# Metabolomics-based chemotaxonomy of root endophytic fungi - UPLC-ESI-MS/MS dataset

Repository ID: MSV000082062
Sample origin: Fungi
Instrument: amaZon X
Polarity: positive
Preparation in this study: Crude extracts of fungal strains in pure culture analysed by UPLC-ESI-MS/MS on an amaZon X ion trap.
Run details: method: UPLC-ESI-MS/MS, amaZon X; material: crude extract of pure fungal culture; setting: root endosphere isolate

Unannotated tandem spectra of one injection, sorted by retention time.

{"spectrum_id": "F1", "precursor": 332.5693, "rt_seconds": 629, "msms": [[240.2516, 100], [313.1409, 15], [241.2632, 15], [232.8997, 5], [295.2070, 4], [229.1016, 4], [285.2574, 4], [162.0824, 3], [304.0350, 3], [126.1368, 2], [291.9116, 2], [189.1548, 2]]}

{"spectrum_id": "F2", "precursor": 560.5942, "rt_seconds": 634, "msms": [[542.2506, 100], [543.2144, 49], [524.2253, 42], [525.2236, 33], [544.2142, 29], [526.1830, 18], [497.2520, 16], [481.2377, 13], [255.2108, 12], [541.2281, 11], [478.2947, 11], [506.1962, 11], [515.2252, 11], [479.2472, 11], [507.2123, 9], [509.1801, 8], [483.2697, 8], [516.2836, 7], [293.1638, 6], [335.2147, 6], [514.2380, 6], [545.1355, 6], [499.2957, 6], [436.2631, 5], [530.1838, 5], [508.1835, 5], [498.1969, 5], [281.2564, 4]]}

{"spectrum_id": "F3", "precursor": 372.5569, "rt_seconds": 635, "msms": [[354.2932, 100], [300.2838, 39], [116.1407, 21], [353.1667, 16], [282.2433, 12], [355.3538, 12], [283.3105, 9], [335.3667, 5], [336.2775, 5], [355.0674, 4], [301.1375, 3], [317.0530, 3], [133.0529, 3], [308.2868, 2], [114.0218, 2], [111.0301, 2], [310.3141, 2], [337.1519, 2], [227.1156, 2], [251.9003, 2]]}

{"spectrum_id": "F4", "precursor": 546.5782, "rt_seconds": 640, "msms": [[529.2083, 100], [530.2183, 35], [511.2587, 27], [510.2285, 26], [255.1400, 24], [483.2960, 11], [528.2435, 11], [467.2891, 10], [493.2554, 10], [492.2007, 9], [512.2083, 6], [531.2249, 6], [499.2337, 6], [465.2185, 4], [485.2710, 4], [494.2692, 4], [237.1379, 4], [404.2369, 4], [468.1883, 4], [484.2578, 4], [171.1942, 4], [227.1662, 3], [361.2314, 3], [256.0127, 3], [229.1441, 3], [359.1642, 3], [293.1817, 3], [256.2228, 3]]}

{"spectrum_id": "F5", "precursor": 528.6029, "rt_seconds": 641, "msms": [[510.2150, 100], [255.1375, 59], [511.2188, 57], [482.2750, 32], [335.1692, 21], [512.2205, 17], [498.2836, 17], [254.0511, 17], [483.2733, 16], [256.1259, 13], [229.1873, 13], [493.2412, 10], [404.2406, 9], [405.1989, 8], [467.2787, 8], [470.3261, 7], [361.1730, 7], [336.1190, 5], [363.1201, 5], [499.2310, 5], [468.2306, 5], [362.2247, 5], [227.2560, 5], [422.2501, 5], [485.2379, 5], [513.2113, 5], [273.2120, 4], [237.0864, 4]]}

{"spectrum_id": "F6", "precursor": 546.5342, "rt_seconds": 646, "msms": [[529.2200, 100], [527.2689, 48], [511.2378, 45], [255.1893, 45], [526.2495, 38], [510.2996, 36], [530.1829, 28], [528.2670, 28], [483.2416, 19], [512.3156, 13], [492.2488, 13], [467.2480, 12], [493.2744, 11], [482.2115, 8], [499.2542, 7], [227.1913, 7], [239.1408, 6], [380.2379, 6], [442.1926, 6], [484.2681, 6], [465.2139, 6], [237.1856, 6], [256.1708, 6], [500.2419, 5], [295.2245, 5], [423.2092, 5], [229.2649, 4], [362.1665, 4]]}

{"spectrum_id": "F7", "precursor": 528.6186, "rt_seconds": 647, "msms": [[510.2646, 100], [511.2255, 68], [255.1522, 44], [482.2984, 42], [483.3035, 21], [335.2326, 21], [498.2238, 17], [254.1176, 17], [512.2277, 16], [361.2279, 13], [229.2082, 11], [256.1547, 10], [422.2440, 8], [500.2828, 7], [240.1440, 7], [404.1779, 7], [484.2743, 7], [492.3490, 7], [237.1493, 6], [485.3037, 6], [171.1269, 5], [470.3228, 5], [282.0850, 5], [273.1694, 4], [467.2928, 4], [493.2071, 4], [499.1889, 4], [377.3002, 4]]}

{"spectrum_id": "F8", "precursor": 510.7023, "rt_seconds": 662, "msms": [[482.2544, 100], [361.2082, 89], [492.2438, 76], [493.2195, 71], [255.1770, 49], [495.2566, 35], [483.2733, 34], [362.1785, 32], [227.1989, 28], [363.1767, 25], [256.1314, 23], [404.2050, 22], [494.2437, 22], [273.1878, 22], [311.2219, 18], [282.0903, 16], [466.2503, 16], [464.2459, 16], [386.2049, 16], [237.1539, 15], [229.2407, 15], [238.1178, 13], [225.1820, 13], [467.2495, 12], [444.2025, 10], [253.1638, 10], [284.1526, 10], [484.1949, 9]]}

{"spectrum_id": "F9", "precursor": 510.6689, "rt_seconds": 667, "msms": [[377.3041, 100], [492.2677, 52], [493.2396, 49], [444.2191, 47], [255.1630, 46], [311.2162, 44], [361.1577, 43], [494.2647, 37], [482.2644, 37], [229.1989, 35], [378.3328, 25], [363.1570, 24], [495.2315, 24], [404.2824, 17], [406.2237, 17], [287.1049, 17], [282.1114, 16], [188.0664, 16], [483.2051, 16], [362.1528, 16], [467.3204, 14], [295.2271, 13], [387.1414, 13], [256.1658, 13], [405.1893, 12], [388.2076, 12], [491.3484, 11], [171.1384, 11]]}

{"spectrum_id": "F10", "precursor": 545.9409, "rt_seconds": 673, "msms": [[526.2908, 100], [527.2285, 56], [528.2407, 44], [508.2793, 36], [509.2632, 26], [255.1876, 20], [510.2298, 16], [529.2132, 15], [499.2767, 13], [480.2751, 13], [511.2027, 11], [483.2956, 10], [498.2978, 10], [481.2662, 9], [500.3084, 9], [490.3161, 7], [482.2671, 6], [420.2174, 5], [438.2809, 5], [484.2553, 5], [256.1441, 4], [378.1455, 4], [402.2580, 4], [253.0914, 3], [229.2344, 3], [422.3246, 3], [501.3199, 3], [491.2036, 3]]}

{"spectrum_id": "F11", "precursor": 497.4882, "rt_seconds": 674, "msms": [[480.3017, 100], [371.1971, 64], [481.2315, 49], [229.2126, 39], [478.3305, 32], [470.2448, 25], [242.1890, 25], [479.2852, 24], [451.1562, 12], [453.2526, 12], [345.1852, 12], [390.1779, 11], [452.2678, 11], [173.1033, 11], [460.3620, 10], [372.1407, 10], [389.1665, 9], [335.1523, 8], [437.1957, 8], [257.2689, 8], [451.4133, 8], [482.1443, 7], [293.1177, 7], [372.2976, 7], [270.1648, 6], [239.1602, 6], [310.1292, 6], [469.1409, 6]]}

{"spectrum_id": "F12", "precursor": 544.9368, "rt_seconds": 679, "msms": [[526.2220, 100], [528.2222, 89], [527.2374, 43], [510.2828, 28], [511.2209, 27], [255.1201, 24], [508.2535, 20], [498.2444, 19], [529.2415, 18], [483.2583, 18], [509.2021, 14], [480.2600, 12], [499.2663, 10], [500.2550, 10], [295.2422, 9], [438.1474, 9], [422.2268, 8], [335.2187, 8], [408.1335, 7], [481.2516, 7], [420.2650, 6], [281.1876, 6], [482.2255, 6], [239.1964, 6], [436.1191, 6], [362.2462, 5], [516.3644, 5], [525.2495, 5]]}

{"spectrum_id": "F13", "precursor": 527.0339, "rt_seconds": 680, "msms": [[510.2577, 100], [508.2458, 52], [511.1909, 50], [509.2689, 36], [482.2726, 26], [498.2771, 21], [335.2310, 18], [483.2419, 14], [481.2877, 12], [455.2704, 10], [255.1057, 10], [293.2625, 9], [420.1842, 9], [227.2040, 8], [363.0989, 8], [229.2068, 7], [499.2576, 7], [402.3067, 6], [490.2083, 6], [281.1644, 6], [470.2177, 6], [465.2349, 6], [493.2668, 6], [321.2850, 6], [187.0956, 6], [279.2203, 6], [404.2193, 5], [239.1544, 5]]}

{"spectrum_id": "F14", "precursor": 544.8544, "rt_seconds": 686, "msms": [[526.2330, 100], [527.2462, 39], [442.2491, 26], [528.2706, 19], [443.2069, 15], [508.2357, 12], [255.1628, 9], [529.2075, 7], [510.2647, 7], [509.2592, 7], [511.2557, 6], [332.0908, 6], [483.2014, 4], [498.2759, 3], [500.3227, 3], [422.2140, 3], [295.2488, 3], [438.2477, 3], [499.3083, 3], [418.1348, 3], [377.2058, 3], [279.1925, 3], [420.2150, 3], [394.1829, 3], [481.2105, 3], [436.1508, 2], [478.2358, 2], [482.2039, 2]]}

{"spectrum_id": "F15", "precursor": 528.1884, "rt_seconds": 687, "msms": [[511.2201, 100], [510.2706, 75], [335.2348, 35], [508.2469, 35], [512.2458, 32], [509.2599, 29], [483.2710, 26], [482.2810, 25], [255.1970, 16], [493.1974, 9], [363.2043, 9], [420.2433, 9], [229.1954, 8], [361.2208, 8], [270.0764, 8], [485.2139, 8], [494.3297, 6], [422.2081, 6], [256.1172, 6], [171.1375, 6], [279.1802, 6], [500.2315, 6], [467.3086, 5], [484.2705, 5], [225.0851, 5], [282.0862, 5], [421.1941, 5], [293.1694, 5]]}

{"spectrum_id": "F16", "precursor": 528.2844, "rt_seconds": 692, "msms": [[511.2693, 100], [510.2754, 95], [500.2526, 34], [420.1824, 20], [508.2352, 18], [509.2567, 17], [512.2022, 16], [501.2939, 16], [323.2170, 15], [483.3279, 13], [281.2428, 12], [335.2344, 12], [482.2326, 10], [295.2330, 10], [229.1539, 9], [422.1949, 8], [327.2269, 8], [255.1690, 7], [241.1050, 6], [444.1464, 6], [467.2897, 6], [493.2826, 6], [379.1967, 6], [324.1830, 6], [239.0811, 5], [421.1892, 5], [480.2138, 5], [225.0941, 5]]}

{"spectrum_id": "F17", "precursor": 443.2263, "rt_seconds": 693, "msms": [[425.2709, 100], [423.2506, 45], [426.3037, 40], [407.2570, 39], [424.2106, 20], [301.1245, 19], [205.1193, 17], [397.2501, 15], [249.1824, 12], [299.2255, 10], [153.1093, 9], [315.1414, 8], [379.3178, 7], [221.1557, 6], [408.2578, 6], [297.1710, 6], [229.1135, 6], [283.1115, 5], [255.1600, 5], [277.1215, 5], [372.3201, 5], [405.2387, 4], [149.1644, 4], [285.1729, 4], [409.2468, 4], [257.1707, 4], [319.2029, 4], [398.2831, 4]]}

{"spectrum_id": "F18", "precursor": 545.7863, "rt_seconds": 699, "msms": [[528.2651, 100], [526.2186, 88], [527.2107, 55], [529.2283, 54], [510.2245, 33], [511.2346, 29], [323.2305, 28], [508.2466, 19], [509.2592, 11], [483.3083, 11], [500.2365, 11], [482.1709, 10], [420.1877, 9], [324.1959, 9], [480.2415, 8], [498.1516, 8], [283.2570, 7], [255.1705, 7], [227.1932, 7], [297.2053, 6], [499.2879, 6], [501.2287, 6], [481.2142, 6], [478.2301, 6], [295.2679, 5], [325.2226, 5], [321.1923, 5], [442.2065, 5]]}

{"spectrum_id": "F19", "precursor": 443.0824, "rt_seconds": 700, "msms": [[425.2698, 100], [424.3433, 58], [423.2637, 53], [409.2593, 41], [407.2703, 38], [426.2686, 36], [405.2462, 24], [299.1041, 23], [379.2859, 23], [301.1537, 19], [397.2407, 17], [317.1249, 16], [335.1368, 13], [406.2616, 13], [283.0591, 12], [315.1606, 11], [380.3079, 11], [259.1902, 10], [261.1054, 10], [300.1418, 9], [311.2900, 8], [285.1200, 8], [338.1619, 8], [369.1125, 7], [398.3416, 7], [265.0941, 7], [389.1846, 7], [277.1046, 6]]}

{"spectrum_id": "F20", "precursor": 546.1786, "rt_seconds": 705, "msms": [[528.2277, 100], [529.2350, 36], [510.2776, 27], [323.2595, 22], [511.2431, 21], [394.2173, 13], [438.1746, 11], [377.2045, 11], [501.2223, 9], [493.1984, 8], [527.2768, 8], [500.2471, 8], [512.1841, 8], [526.2422, 7], [295.1003, 7], [378.2792, 7], [395.2774, 6], [509.2317, 6], [283.2403, 6], [403.1595, 6], [483.2124, 6], [420.2065, 6], [402.1148, 5], [508.1457, 5], [499.2971, 5], [478.2271, 5], [359.1627, 5], [307.2665, 5]]}

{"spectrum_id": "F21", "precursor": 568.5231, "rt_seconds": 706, "msms": [[550.2170, 100], [298.0290, 58], [522.2174, 41], [404.3507, 41], [551.2445, 37], [343.1272, 27], [441.2436, 26], [540.2058, 24], [388.2840, 20], [549.1094, 19], [523.2323, 19], [416.2002, 18], [271.9543, 18], [387.2050, 17], [534.2054, 16], [490.3694, 15], [392.1752, 15], [418.1167, 13], [337.1138, 12], [448.1749, 11], [480.1913, 11], [533.1995, 10], [443.1571, 10], [505.2395, 10], [273.0160, 9], [447.2093, 9], [393.2371, 9], [281.9079, 9]]}

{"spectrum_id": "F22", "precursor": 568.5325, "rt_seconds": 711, "msms": [[550.1923, 100], [553.3120, 98], [549.2406, 94], [552.2899, 85], [419.1899, 50], [551.2622, 50], [522.3229, 34], [371.2242, 32], [297.9624, 30], [273.0704, 26], [538.3307, 26], [223.0924, 26], [496.2650, 25], [387.2638, 25], [523.3395, 24], [505.1753, 23], [524.2429, 23], [550.5203, 23], [347.1375, 22], [391.1412, 20], [255.0584, 20], [548.1921, 20], [499.2071, 20], [404.2192, 19], [312.2227, 19], [429.2242, 19], [458.1609, 19], [317.1966, 19]]}

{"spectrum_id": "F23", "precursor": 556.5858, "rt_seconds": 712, "msms": [[420.1729, 100], [538.2693, 61], [380.1835, 37], [539.2522, 29], [421.2343, 24], [389.2219, 21], [286.0325, 17], [536.2678, 17], [537.2147, 13], [347.1727, 13], [509.3375, 12], [200.0559, 11], [526.2408, 10], [459.2046, 10], [511.2892, 9], [371.2713, 9], [390.2244, 9], [300.1782, 8], [381.0965, 8], [376.1183, 7], [443.1873, 7], [514.2840, 7], [327.1868, 6], [370.1984, 6], [446.2883, 6], [405.1681, 6], [348.2191, 6], [436.2053, 6]]}

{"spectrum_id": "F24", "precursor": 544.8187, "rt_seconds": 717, "msms": [[526.2239, 100], [527.2397, 33], [528.2589, 27], [442.1994, 14], [510.2346, 9], [323.2361, 8], [500.2285, 7], [529.2448, 7], [509.2229, 6], [508.2376, 6], [481.2029, 5], [443.2171, 5], [393.2679, 5], [295.3253, 5], [269.2033, 4], [411.2654, 4], [363.1838, 4], [498.1981, 4], [499.2270, 4], [511.3228, 3], [420.2059, 3], [312.0862, 3], [525.2584, 3], [255.2043, 3], [482.2519, 3], [484.2861, 3], [335.1790, 3], [285.1069, 2]]}

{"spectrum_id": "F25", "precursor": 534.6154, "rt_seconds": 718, "msms": [[516.2816, 100], [283.2041, 48], [517.2520, 32], [367.2614, 14], [213.1459, 11], [515.2932, 8], [307.2580, 8], [465.2027, 7], [464.2110, 6], [234.0540, 5], [252.1017, 5], [284.2017, 4], [308.2303, 4], [325.2323, 3], [349.2848, 3], [424.0901, 3], [214.0829, 2], [498.3464, 2]]}

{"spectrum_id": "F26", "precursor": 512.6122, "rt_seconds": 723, "msms": [[323.2192, 100], [335.1839, 49], [324.1920, 29], [305.2167, 29], [406.2560, 18], [171.1122, 17], [404.2153, 17], [494.1293, 16], [229.1407, 16], [484.2598, 15], [295.2158, 14], [495.1916, 14], [227.2030, 13], [485.2199, 12], [444.1984, 11], [215.1122, 11], [297.2334, 10], [429.2348, 9], [296.0495, 7], [281.2698, 7], [388.2650, 7], [361.1118, 7], [293.1211, 7], [159.1397, 7], [494.3162, 6], [284.0396, 6], [298.0816, 6], [157.1138, 6]]}

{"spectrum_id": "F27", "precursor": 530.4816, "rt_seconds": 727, "msms": [[462.2192, 100], [512.2698, 76], [513.2669, 60], [323.2352, 32], [463.2079, 26], [495.2599, 20], [295.2474, 18], [305.2372, 18], [281.2281, 17], [514.2407, 13], [511.2670, 8], [324.1964, 8], [314.0853, 6], [394.2320, 6], [297.2521, 6], [469.2229, 5], [404.2218, 5], [407.1978, 5], [296.2479, 5], [406.3165, 5], [255.1058, 5], [448.2045, 4], [494.2893, 4], [422.1794, 4], [496.1280, 4], [485.3105, 4], [511.8060, 3], [486.2522, 3]]}

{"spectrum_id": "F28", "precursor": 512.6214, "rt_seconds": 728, "msms": [[323.2321, 100], [335.1714, 31], [494.2353, 24], [305.2044, 22], [406.2369, 21], [495.2344, 19], [404.1811, 18], [295.2177, 15], [171.0751, 15], [429.2371, 15], [229.0948, 15], [324.2280, 15], [239.1040, 12], [378.2183, 10], [377.2031, 10], [484.2639, 10], [444.2053, 9], [241.1740, 9], [496.2168, 9], [297.1999, 8], [306.1479, 8], [190.0401, 8], [281.1187, 7], [201.1174, 7], [296.1513, 7], [405.1191, 7], [225.1321, 6], [418.2190, 6]]}

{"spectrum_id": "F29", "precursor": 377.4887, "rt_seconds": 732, "msms": [[171.0817, 100], [159.1089, 97], [157.1776, 82], [293.2258, 67], [251.1405, 57], [253.1629, 57], [197.1414, 46], [183.1459, 23], [199.1343, 18], [142.1099, 18], [294.1368, 18], [211.1497, 18], [359.2169, 18], [155.0602, 18], [195.0894, 17], [172.0941, 16], [249.1159, 15], [225.1190, 14], [129.0811, 14], [158.1196, 13], [160.1032, 13], [209.1095, 13], [307.1850, 13], [254.2222, 13], [252.1252, 12], [297.2042, 11], [223.1598, 10], [143.0875, 9]]}

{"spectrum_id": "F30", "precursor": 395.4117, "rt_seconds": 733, "msms": [[377.2962, 100], [311.2527, 90], [269.1904, 39], [293.2164, 34], [251.1354, 26], [307.2318, 21], [271.1831, 16], [378.2684, 16], [325.2407, 14], [253.2303, 12], [294.1647, 10], [312.2151, 9], [241.1058, 8], [270.1921, 8], [267.1937, 8], [376.2977, 7], [237.1692, 6], [265.1201, 6], [375.2640, 6], [279.2119, 6], [337.2581, 6], [223.1374, 5], [297.1548, 5], [199.2098, 5], [211.1642, 5], [185.0666, 5], [281.2170, 5], [195.0458, 5]]}

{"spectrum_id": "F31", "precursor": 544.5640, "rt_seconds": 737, "msms": [[526.2300, 100], [527.2135, 44], [508.2385, 34], [509.2369, 22], [420.2556, 17], [375.1125, 15], [281.1813, 13], [393.2644, 12], [295.2615, 12], [481.2362, 10], [498.2304, 9], [323.2026, 8], [293.2275, 8], [476.2034, 7], [436.1884, 7], [482.3035, 7], [499.2949, 7], [474.2205, 7], [239.1139, 7], [516.2275, 6], [346.1783, 6], [528.1646, 6], [392.2092, 5], [279.1877, 5], [483.2012, 5], [296.1953, 5], [345.1711, 5], [438.1836, 5]]}

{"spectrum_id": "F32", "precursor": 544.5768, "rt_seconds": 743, "msms": [[526.2327, 100], [527.2036, 48], [508.2098, 25], [509.2066, 24], [420.2082, 19], [438.2067, 17], [474.1982, 16], [375.1805, 15], [528.1791, 13], [281.1897, 12], [436.2394, 12], [498.2614, 11], [393.1965, 10], [421.2029, 10], [295.2117, 10], [510.2003, 8], [481.2949, 7], [516.2772, 7], [392.2311, 7], [323.2299, 7], [499.2181, 7], [175.0965, 7], [345.1411, 7], [319.1065, 6], [403.1977, 5], [294.2125, 5], [394.1303, 5], [303.1445, 5]]}

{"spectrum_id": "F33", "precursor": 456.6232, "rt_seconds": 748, "msms": [[200.1922, 100], [300.2589, 38], [201.2345, 15], [282.2817, 13], [438.4224, 10], [301.2603, 7], [420.3719, 7], [439.3967, 6], [315.2197, 3], [421.2777, 2]]}

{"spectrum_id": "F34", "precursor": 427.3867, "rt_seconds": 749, "msms": [[409.2754, 100], [285.1396, 50], [410.2626, 21], [339.2216, 12], [286.1861, 9], [391.2543, 8], [311.1691, 7], [303.1154, 5], [283.1086, 4], [408.2757, 4], [351.3336, 4], [325.1645, 4], [297.1477, 3], [333.2927, 3], [299.1195, 3], [321.2031, 3], [301.2272, 3], [231.1174, 3], [243.1679, 3], [381.3287, 3], [392.3033, 3], [267.1119, 2], [215.1500, 2], [340.1724, 2], [173.1325, 2], [227.0850, 2]]}

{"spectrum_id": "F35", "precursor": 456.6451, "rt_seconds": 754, "msms": [[200.2098, 100], [439.2495, 86], [421.2794, 58], [393.3013, 51], [438.3533, 32], [411.2592, 23], [300.2902, 22], [247.1700, 21], [297.1136, 18], [394.3370, 17], [375.3254, 16], [282.2365, 14], [245.0711, 13], [437.1923, 13], [201.1530, 11], [315.1998, 11], [440.1919, 9], [203.0547, 9], [301.2215, 8], [269.1259, 7], [215.0529, 7], [369.1570, 7], [233.0366, 6], [251.1329, 6], [229.0939, 5], [403.2547, 5], [187.0526, 5], [422.2300, 5]]}

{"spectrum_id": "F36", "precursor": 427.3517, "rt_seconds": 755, "msms": [[409.2669, 100], [410.2564, 23], [285.1797, 21], [408.3215, 16], [391.2819, 14], [407.2896, 14], [231.1133, 7], [339.1860, 6], [303.1729, 5], [321.1599, 5], [381.3078, 5], [392.3259, 5], [267.1415, 5], [367.3073, 4], [257.1784, 4], [393.2625, 4], [379.2611, 4], [369.2403, 4], [283.1287, 4], [325.1655, 4], [301.1845, 4], [177.1397, 4], [299.1891, 3], [215.1693, 3], [311.2139, 3], [341.0980, 3], [168.1281, 3], [335.3014, 3]]}

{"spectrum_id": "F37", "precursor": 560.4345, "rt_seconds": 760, "msms": [[542.2856, 100], [492.2104, 89], [516.3208, 80], [498.3314, 77], [543.2369, 69], [323.2247, 68], [283.2038, 40], [544.2319, 34], [527.2225, 31], [510.2798, 25], [493.2151, 24], [528.2157, 23], [541.1495, 23], [541.3694, 20], [478.1797, 17], [511.2121, 17], [452.2264, 16], [324.1784, 16], [234.0901, 16], [295.2167, 15], [439.2931, 14], [344.0701, 13], [375.2354, 13], [305.1573, 13], [526.2238, 13], [260.0731, 13], [424.1755, 12], [517.2170, 11]]}

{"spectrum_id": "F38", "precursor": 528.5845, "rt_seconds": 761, "msms": [[511.2253, 100], [512.2375, 90], [510.2728, 87], [323.1922, 54], [462.1806, 31], [483.2759, 26], [513.2040, 22], [305.1633, 19], [472.2908, 18], [335.2153, 16], [255.1546, 16], [392.2141, 15], [295.1795, 15], [493.3901, 15], [422.2438, 14], [494.3235, 13], [420.1940, 13], [418.2657, 13], [281.1719, 12], [509.2366, 12], [361.2402, 10], [495.2588, 10], [484.2691, 10], [406.2421, 8], [500.3139, 8], [407.1517, 8], [314.0679, 8], [404.1996, 8]]}

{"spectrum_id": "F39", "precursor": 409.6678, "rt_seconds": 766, "msms": [[391.2540, 100], [283.1632, 82], [381.2970, 58], [285.1968, 43], [390.2714, 40], [351.2228, 38], [339.1595, 26], [393.2939, 26], [190.0333, 23], [392.2990, 23], [325.1766, 22], [267.1048, 21], [257.1525, 20], [382.2960, 20], [265.1472, 18], [284.1690, 17], [187.1583, 17], [352.2115, 16], [266.1856, 16], [321.2154, 16], [243.1119, 13], [227.1670, 13], [171.0954, 12], [201.1116, 12], [229.1613, 12], [295.1805, 11], [333.2802, 11], [244.1374, 11]]}

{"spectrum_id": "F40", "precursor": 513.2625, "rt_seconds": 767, "msms": [[401.2004, 100], [237.0494, 61], [493.2121, 27], [402.2264, 23], [494.2652, 16], [475.3194, 10], [238.0874, 10], [343.2125, 9], [469.2040, 7], [495.2473, 7], [476.3073, 6], [259.0651, 5], [449.2115, 5], [467.2915, 5], [483.2219, 5], [323.1733, 4], [496.3340, 4], [227.1511, 3], [494.8026, 3], [493.7514, 3], [450.2935, 3], [321.1395, 3], [414.3051, 3], [185.0709, 2], [344.1627, 2], [378.2025, 2], [297.2034, 2], [429.2677, 2]]}

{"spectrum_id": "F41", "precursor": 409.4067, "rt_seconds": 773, "msms": [[391.2416, 100], [284.1713, 72], [267.1522, 47], [285.1534, 44], [365.2875, 35], [392.2714, 21], [223.1292, 21], [283.1583, 20], [321.2307, 19], [307.1546, 19], [265.1523, 16], [249.1708, 14], [227.1690, 14], [225.1306, 13], [266.1799, 12], [209.1046, 11], [237.1375, 10], [366.2158, 10], [373.2392, 9], [351.3017, 8], [286.1488, 8], [281.0903, 8], [201.1577, 7], [205.1828, 7], [211.1490, 7], [251.1167, 7], [247.1306, 7], [207.0328, 6]]}

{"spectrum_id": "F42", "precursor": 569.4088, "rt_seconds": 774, "msms": [[551.3016, 100], [552.2601, 77], [526.3210, 66], [247.0568, 64], [245.0510, 47], [552.4878, 45], [289.0499, 45], [525.3361, 40], [246.0580, 35], [550.4379, 34], [202.9979, 34], [270.9720, 32], [512.1567, 30], [549.6316, 29], [483.1675, 28], [165.2093, 28], [523.2267, 26], [524.3923, 26], [514.6798, 26], [290.0532, 25], [553.3188, 25], [314.2787, 24], [559.6156, 24], [209.1388, 24], [542.2117, 22], [267.1751, 22], [554.2418, 22], [393.2514, 20]]}

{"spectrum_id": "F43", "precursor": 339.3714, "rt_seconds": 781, "msms": [[321.2859, 100], [303.2922, 34], [255.1782, 12], [227.1770, 8], [241.2082, 7], [322.2639, 7], [269.2793, 6], [213.1560, 6], [304.3449, 6], [209.1569, 5], [283.1913, 5], [185.1714, 4], [223.2016, 4], [251.1668, 4], [237.2449, 4], [167.1097, 3], [233.2259, 3], [177.1385, 3], [181.1598, 3], [242.2168, 3], [265.2736, 3], [139.1501, 3], [199.1440, 3], [149.1007, 2], [153.1619, 2], [191.1041, 2], [111.1525, 2]]}

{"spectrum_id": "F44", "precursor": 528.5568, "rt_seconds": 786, "msms": [[323.2148, 100], [458.1737, 83], [510.2418, 55], [253.1295, 39], [456.1812, 33], [324.1963, 28], [305.2274, 22], [511.2295, 16], [457.2213, 16], [459.1555, 15], [254.1462, 7], [227.1786, 7], [281.2149, 7], [306.2823, 6], [457.7200, 6], [295.2330, 5], [251.2203, 5], [432.1979, 4], [376.1393, 4], [512.2430, 4], [447.2691, 4], [267.2088, 4], [209.1433, 4], [472.1743, 4], [325.1782, 4], [213.1098, 3], [421.2407, 3], [420.1352, 3]]}

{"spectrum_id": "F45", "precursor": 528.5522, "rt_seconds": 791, "msms": [[323.1995, 100], [458.1667, 99], [510.2405, 52], [456.2248, 42], [253.1343, 36], [324.2114, 27], [459.1755, 23], [305.2299, 23], [511.2047, 22], [457.1890, 15], [254.1313, 14], [209.0681, 10], [306.1835, 9], [295.2049, 8], [227.1722, 7], [235.1333, 7], [447.2126, 7], [512.2266, 7], [376.0917, 6], [420.3001, 6], [460.2026, 6], [281.1726, 5], [440.2263, 5], [325.2349, 5], [432.0703, 4], [485.2884, 4], [251.0473, 4], [472.2063, 4]]}

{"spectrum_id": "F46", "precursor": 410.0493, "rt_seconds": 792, "msms": [[393.2671, 100], [391.2473, 38], [283.1408, 31], [265.1336, 29], [392.3013, 26], [267.1388, 25], [249.1316, 23], [125.1058, 21], [191.0763, 18], [213.1070, 17], [225.1565, 15], [279.1695, 14], [190.0638, 13], [215.1071, 13], [353.2092, 13], [173.1064, 13], [266.1539, 12], [284.1858, 11], [321.2870, 11], [367.2126, 11], [285.1718, 11], [185.0990, 11], [171.1334, 11], [373.3135, 10], [309.2100, 10], [307.2438, 9], [349.2194, 9], [223.0651, 9]]}

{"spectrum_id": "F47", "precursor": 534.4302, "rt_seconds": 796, "msms": [[516.3090, 100], [517.2965, 39], [367.2536, 31], [283.2241, 19], [406.2462, 18], [424.2281, 13], [168.0765, 11], [349.2384, 10], [398.1312, 9], [264.0050, 9], [368.2572, 9], [252.0742, 8], [407.2347, 8], [438.2200, 8], [358.1095, 8], [504.1481, 7], [307.1524, 6], [518.2789, 6], [514.4586, 6], [238.0041, 5], [236.0607, 5], [515.2906, 5], [462.1187, 4], [425.2765, 4], [325.2390, 4], [213.1763, 4], [302.1394, 4], [278.1194, 4]]}

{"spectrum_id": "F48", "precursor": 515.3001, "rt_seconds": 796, "msms": [[395.3070, 100], [435.2911, 35], [396.2616, 26], [496.3112, 18], [498.2692, 14], [497.2445, 13], [495.2529, 13], [284.2254, 10], [283.1648, 9], [436.3608, 8], [499.3365, 7], [392.2276, 5], [307.2558, 4], [347.2623, 4], [317.1906, 4], [390.1775, 4], [375.2864, 4], [411.2872, 4], [404.6980, 4], [373.2495, 4], [437.3621, 4], [234.9641, 4], [229.9971, 4], [349.2246, 4], [277.0820, 3], [420.1670, 3], [403.0362, 3], [372.2182, 3]]}

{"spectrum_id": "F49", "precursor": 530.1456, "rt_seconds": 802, "msms": [[513.2537, 100], [323.2296, 85], [510.2624, 53], [512.2767, 45], [514.2555, 41], [297.2596, 30], [407.2193, 29], [295.2404, 25], [511.2553, 21], [281.2147, 19], [494.2452, 17], [458.1587, 17], [298.2994, 17], [324.2068, 16], [311.2417, 14], [420.1243, 13], [305.1860, 13], [472.2339, 12], [495.1814, 11], [485.2744, 11], [406.1829, 10], [418.1957, 10], [460.1667, 10], [462.1850, 9], [486.2704, 9], [469.2440, 9], [225.1266, 8], [408.2632, 8]]}

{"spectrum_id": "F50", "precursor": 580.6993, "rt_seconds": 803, "msms": [[562.5125, 100], [563.4985, 47], [300.2927, 34], [564.4591, 31], [561.4011, 21], [282.2816, 19], [264.2670, 11], [544.5201, 11], [535.2921, 10], [301.2476, 10], [467.1723, 8], [533.5089, 8], [508.2643, 8], [265.3129, 7], [560.4290, 6], [490.2276, 6], [520.4139, 6], [435.3571, 6], [545.3302, 6], [533.0272, 6], [283.1880, 5], [323.1099, 5], [534.0797, 5], [545.5533, 5], [481.3379, 5], [546.2075, 5], [427.2875, 5], [509.3323, 5]]}

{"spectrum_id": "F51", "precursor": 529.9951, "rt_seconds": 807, "msms": [[323.2146, 100], [510.2397, 92], [251.0935, 72], [511.2593, 40], [324.2446, 34], [281.2498, 31], [472.2433, 31], [420.1901, 30], [513.2080, 26], [295.1907, 22], [418.2289, 21], [512.2645, 21], [305.2618, 20], [269.2233, 17], [225.1748, 16], [296.1533, 16], [460.2340, 15], [297.2805, 15], [407.1580, 15], [392.1624, 15], [282.1812, 14], [406.1985, 11], [462.1787, 11], [249.1054, 11], [187.1093, 11], [421.1466, 10], [458.2753, 10], [365.1623, 10]]}
